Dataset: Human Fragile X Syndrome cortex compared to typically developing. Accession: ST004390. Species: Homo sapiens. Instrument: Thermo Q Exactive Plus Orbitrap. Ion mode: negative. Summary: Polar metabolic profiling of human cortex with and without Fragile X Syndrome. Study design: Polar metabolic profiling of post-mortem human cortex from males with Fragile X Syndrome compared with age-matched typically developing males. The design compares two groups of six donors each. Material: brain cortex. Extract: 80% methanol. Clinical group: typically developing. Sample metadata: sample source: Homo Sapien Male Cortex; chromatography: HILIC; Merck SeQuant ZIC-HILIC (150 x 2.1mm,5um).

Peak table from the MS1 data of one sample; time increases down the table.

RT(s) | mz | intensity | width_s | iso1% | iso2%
759 | 219.066 | 4.8e4 | 29 | - | -
759 | 685.097 | 4.2e4 | 9 | 27 | -
759 | 483.987 | 4.1e4 | 20 | - | -
759 | 433.145 | 3.9e4 | 20 | 13 | -
759 | 477.966 | 3.2e4 | 13 | - | -
759 | 320.047 | 5.5e4 | 9 | - | -
759 | 320.043 | 5.2e4 | 14 | - | -
759 | 302.038 | 4.8e4 | 10 | - | -
759 | 302.034 | 4.3e4 | 13 | - | -
760 | 143.107 | 2.5e5 | 44 | - | -
760 | 364.026 | 1.1e5 | 21 | 15 | -
760 | 146.045 | 1.1e5 | 32 | - | -
760 | 209.009 | 9.4e4 | 25 | - | -
760 | 343.048 | 9.0e4 | 17 | 25 | -
760 | 145.103 | 6.7e4 | 7 | - | -
760 | 461.990 | 6.5e4 | 17 | - | -
760 | 89.026 | 4.5e4 | 14 | - | -
760 | 145.061 | 3.6e4 | 36 | - | -
762 | 185.090 | 1.7e5 | 26 | - | -
762 | 170.996 | 1.5e5 | 280 | - | -
762 | 371.176 | 4.4e4 | 22 | 24 | 14
762 | 342.033 | 4.1e4 | 23 | - | -
762 | 251.063 | 3.2e4 | 29 | - | -
762 | 457.020 | 3.4e4 | 19 | - | -
763 | 81.044 | 4.8e4 | 19 | - | -
763 | 149.046 | 3.5e4 | 10 | - | -
763 | 343.034 | 3.1e4 | 28 | - | -
764 | 411.150 | 3.6e4 | 22 | - | -
765 | 132.056 | 2.8e5 | 12 | - | -
765 | 90.026 | 2.3e5 | 173 | - | -
765 | 114.055 | 2.2e5 | 73 | - | -
765 | 83.024 | 1.7e5 | 14 | - | -
765 | 145.051 | 1.6e5 | 10 | - | -
765 | 121.040 | 1.5e5 | 83 | - | -
765 | 134.035 | 1.5e5 | 6 | - | -
765 | 148.051 | 1.4e5 | 12 | - | -
765 | 120.056 | 1.3e5 | 12 | - | -
765 | 91.029 | 1.3e5 | 10 | - | -
765 | 131.035 | 1.3e5 | 6 | - | -
765 | 122.035 | 1.2e5 | 12 | - | -
